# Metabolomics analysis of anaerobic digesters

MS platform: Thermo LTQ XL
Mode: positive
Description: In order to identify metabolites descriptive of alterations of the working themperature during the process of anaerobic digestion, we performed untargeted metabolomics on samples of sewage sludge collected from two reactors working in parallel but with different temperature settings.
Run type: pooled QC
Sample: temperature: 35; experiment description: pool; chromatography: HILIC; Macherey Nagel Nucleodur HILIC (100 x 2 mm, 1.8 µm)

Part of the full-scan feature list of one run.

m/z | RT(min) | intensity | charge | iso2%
261.130 | 12.85 | 1.0e4 | - | -
165.109 | 12.90 | 1.3e5 | - | -
268.098 | 12.90 | 3.2e4 | - | -
286.128 | 12.90 | 1.4e4 | - | -
164.106 | 12.91 | 5.3e4 | - | -
286.120 | 12.91 | 4.8e4 | - | -
286.105 | 12.91 | 3.6e4 | - | -
122.964 | 12.91 | 2.3e4 | - | -
308.104 | 12.91 | 1.9e4 | - | -
308.089 | 12.91 | 1.6e4 | - | -
459.136 | 12.91 | 1.3e4 | - | -
284.084 | 12.91 | 1.1e4 | - | -
199.180 | 12.91 | 9.1e3 | - | -
325.072 | 12.93 | 7.0e4 | - | -
382.028 | 12.93 | 2.4e4 | - | -
60.063 | 12.93 | 2.2e4 | - | -
288.121 | 12.94 | 1.3e4 | - | -
325.049 | 12.94 | 1.0e4 | - | -
114.893 | 12.94 | 7.7e3 | - | -
164.116 | 12.96 | 2.2e4 | - | -
105.995 | 12.97 | 1.2e4 | - | -
105.042 | 12.99 | 8.3e4 | - | -
124.086 | 12.99 | 1.8e4 | - | -
414.321 | 12.99 | 1.1e4 | - | -
286.254 | 12.99 | 9.1e3 | - | -
451.149 | 13.00 | 2.3e4 | - | -
268.095 | 13.00 | 2.2e4 | - | -
435.250 | 13.00 | 1.5e4 | - | -
289.113 | 13.00 | 1.4e4 | - | -
375.250 | 13.00 | 1.0e4 | - | -
136.940 | 13.02 | 1.8e5 | - | -
324.077 | 13.02 | 9.7e3 | - | -
168.122 | 13.02 | 9.1e3 | - | -
194.623 | 13.02 | 8.6e3 | - | -
325.073 | 13.05 | 7.2e4 | - | -
170.128 | 13.05 | 3.4e4 | - | -
77.071 | 13.05 | 1.6e4 | - | -
286.101 | 13.05 | 1.2e4 | - | -
200.025 | 13.05 | 1.1e4 | - | -
98.918 | 13.06 | 1.2e4 | - | -
193.143 | 13.06 | 1.1e4 | - | -
364.091 | 13.08 | 5.1e4 | - | -
118.086 | 13.08 | 2.7e4 | - | -
346.162 | 13.08 | 9.6e3 | - | -
149.116 | 13.08 | 8.2e3 | - | -
286.094 | 13.09 | 8.4e3 | - | -
308.088 | 13.11 | 1.4e4 | - | -
217.104 | 13.11 | 1.4e4 | - | -
98.918 | 13.11 | 8.2e3 | - | -
268.097 | 13.12 | 3.8e4 | - | -
104.107 | 13.14 | 3.4e4 | - | -
261.130 | 13.14 | 9.7e3 | - | -
96.921 | 13.15 | 3.8e4 | - | -
101.071 | 13.15 | 3.3e4 | - | -
204.141 | 13.17 | 2.7e4 | - | -
112.895 | 13.17 | 1.5e4 | - | -
286.107 | 13.18 | 3.7e4 | - | -
146.093 | 13.18 | 2.6e4 | - | -
218.943 | 13.18 | 1.9e4 | - | -
199.180 | 13.18 | 1.1e4 | - | -
294.929 | 13.18 | 1.1e4 | - | -
268.103 | 13.19 | 2.6e4 | - | -
164.140 | 13.19 | 1.4e4 | - | -
391.284 | 13.19 | 1.2e4 | - | -
80.993 | 13.19 | 1.1e4 | - | -
192.141 | 13.21 | 1.4e5 | 1 | -
286.122 | 13.21 | 2.7e4 | - | -
311.095 | 13.21 | 1.2e4 | - | -
61.047 | 13.21 | 8.6e3 | - | -
164.106 | 13.22 | 6.9e4 | - | -
286.120 | 13.22 | 4.4e4 | - | -
80.947 | 13.22 | 1.6e4 | - | -
370.295 | 13.22 | 1.5e4 | - | -
77.004 | 13.22 | 8.7e3 | - | -
144.982 | 13.22 | 8.1e3 | - | -
326.068 | 13.24 | 3.8e4 | - | -
308.102 | 13.24 | 1.5e4 | - | -
406.073 | 13.24 | 1.1e4 | - | -
98.975 | 13.24 | 1.1e4 | - | -
286.101 | 13.24 | 8.3e3 | - | -
164.079 | 13.25 | 1.7e4 | - | -
164.094 | 13.25 | 1.2e4 | - | -
165.109 | 13.27 | 3.1e5 | - | -
130.158 | 13.27 | 2.0e5 | - | -
82.026 | 13.27 | 2.4e4 | - | -
83.060 | 13.27 | 9.5e3 | - | -
178.125 | 13.28 | 6.2e4 | - | -
124.094 | 13.28 | 1.8e4 | - | -
80.947 | 13.28 | 1.1e4 | - | -
306.263 | 13.28 | 7.9e3 | - | -
268.097 | 13.30 | 2.3e4 | - | -
98.918 | 13.30 | 9.8e3 | - | -
344.984 | 13.31 | 1.4e4 | - | -
118.086 | 13.31 | 1.2e4 | - | -
455.347 | 13.31 | 8.9e3 | - | -
150.094 | 13.33 | 1.8e4 | - | -
255.989 | 13.34 | 9.5e3 | - | -
458.346 | 13.34 | 8.6e3 | - | -
158.012 | 13.36 | 1.1e5 | - | -
98.975 | 13.36 | 2.7e4 | - | -
65.019 | 13.36 | 2.3e4 | - | -
284.084 | 13.36 | 1.4e4 | - | -
200.014 | 13.36 | 1.0e4 | - | -
158.996 | 13.37 | 3.3e5 | - | -
98.975 | 13.37 | 2.6e4 | - | -
200.018 | 13.37 | 2.5e4 | - | -
420.280 | 13.37 | 8.8e3 | - | -
496.955 | 13.37 | 8.6e3 | - | -
436.944 | 13.39 | 1.2e4 | - | -
207.158 | 13.39 | 9.5e3 | - | -
180.978 | 13.40 | 3.3e5 | - | -
240.999 | 13.40 | 1.2e5 | 1 | -
222.004 | 13.40 | 8.9e4 | - | -
166.114 | 13.40 | 1.5e4 | - | -
139.990 | 13.40 | 8.6e3 | - | -
164.106 | 13.42 | 8.2e4 | - | -
200.018 | 13.42 | 2.5e4 | - | -
317.988 | 13.42 | 1.1e4 | - | -
199.180 | 13.42 | 8.9e3 | - | -
104.107 | 13.45 | 3.1e4 | - | -
158.984 | 13.45 | 1.3e4 | - | -
159.999 | 13.45 | 1.3e4 | - | -
184.971 | 13.45 | 1.3e4 | - | -
120.966 | 13.46 | 2.4e5 | - | -
131.117 | 13.46 | 6.7e4 | - | -
96.921 | 13.46 | 2.0e4 | - | -
167.110 | 13.46 | 1.3e4 | - | -
143.994 | 13.46 | 1.0e4 | - | -
194.623 | 13.46 | 9.6e3 | - | -
609.175 | 13.46 | 9.5e3 | - | -
166.116 | 13.46 | 8.8e3 | - | -
325.073 | 13.48 | 5.0e4 | - | -
202.018 | 13.48 | 1.1e4 | - | -
165.109 | 13.49 | 3.2e5 | - | -
278.955 | 13.49 | 6.2e4 | - | -
164.103 | 13.49 | 3.3e4 | - | -
420.970 | 13.49 | 1.9e4 | - | -
206.059 | 13.49 | 9.6e3 | - | -
305.157 | 13.51 | 9.5e3 | - | -
330.077 | 13.51 | 8.8e3 | - | -
164.124 | 13.52 | 9.0e3 | - | -
358.012 | 13.54 | 1.2e4 | - | -
213.934 | 13.54 | 1.1e4 | - | -
256.946 | 13.55 | 9.6e3 | - | -
98.975 | 13.57 | 2.1e4 | - | -
268.103 | 13.57 | 1.8e4 | - | -
256.951 | 13.57 | 1.1e4 | - | -
180.987 | 13.57 | 9.8e3 | - | -
223.009 | 13.57 | 7.8e3 | - | -
81.987 | 13.58 | 4.6e4 | - | -
118.086 | 13.58 | 2.1e4 | - | -
496.955 | 13.58 | 1.2e4 | - | -
122.964 | 13.58 | 8.3e3 | - | -
377.006 | 13.59 | 1.9e4 | - | -
81.520 | 13.59 | 1.2e4 | - | -
158.996 | 13.61 | 3.1e5 | - | -
286.122 | 13.61 | 2.3e4 | - | -
200.042 | 13.61 | 1.3e4 | - | -
163.132 | 13.61 | 9.1e3 | - | -
168.123 | 13.61 | 8.3e3 | - | -
114.091 | 13.62 | 1.1e4 | - | -
192.544 | 13.62 | 9.8e3 | - | -
164.113 | 13.64 | 6.6e4 | - | -
200.996 | 13.65 | 9.4e3 | - | -
158.986 | 13.67 | 1.7e4 | - | -
77.071 | 13.67 | 1.5e4 | - | -
320.094 | 13.67 | 9.1e3 | - | -
90.525 | 13.67 | 8.7e3 | - | -
114.091 | 13.68 | 1.5e4 | - | -
458.347 | 13.68 | 1.3e4 | - | -
307.488 | 13.68 | 1.0e4 | - | -
165.109 | 13.70 | 3.7e5 | - | -
200.018 | 13.70 | 2.3e4 | - | -
60.057 | 13.70 | 1.2e4 | - | -
197.960 | 13.70 | 8.0e3 | - | -
309.098 | 13.71 | 3.2e4 | - | -
274.187 | 13.71 | 1.4e4 | - | -
286.107 | 13.73 | 2.3e4 | - | -
181.981 | 13.73 | 9.4e3 | - | -
159.999 | 13.73 | 8.8e3 | - | -
262.042 | 13.73 | 8.7e3 | - | -
151.096 | 13.74 | 1.2e4 | - | -
139.989 | 13.74 | 9.2e3 | - | -
98.975 | 13.76 | 2.7e4 | - | -
59.061 | 13.76 | 2.1e4 | - | -
268.096 | 13.77 | 3.4e4 | - | -
325.072 | 13.77 | 2.9e4 | - | -
112.895 | 13.77 | 1.6e4 | - | -
77.071 | 13.77 | 1.2e4 | - | -
164.104 | 13.79 | 3.7e4 | - | -
122.964 | 13.79 | 1.0e4 | - | -
166.106 | 13.80 | 2.2e5 | - | -
305.087 | 13.80 | 1.4e4 | - | -
243.287 | 13.80 | 1.1e4 | - | -
96.922 | 13.80 | 1.1e4 | - | -
199.180 | 13.80 | 9.4e3 | - | -
325.073 | 13.82 | 3.2e4 | - | -
207.159 | 13.82 | 1.2e4 | - | -
139.990 | 13.82 | 1.2e4 | - | -
80.947 | 13.82 | 1.1e4 | - | -
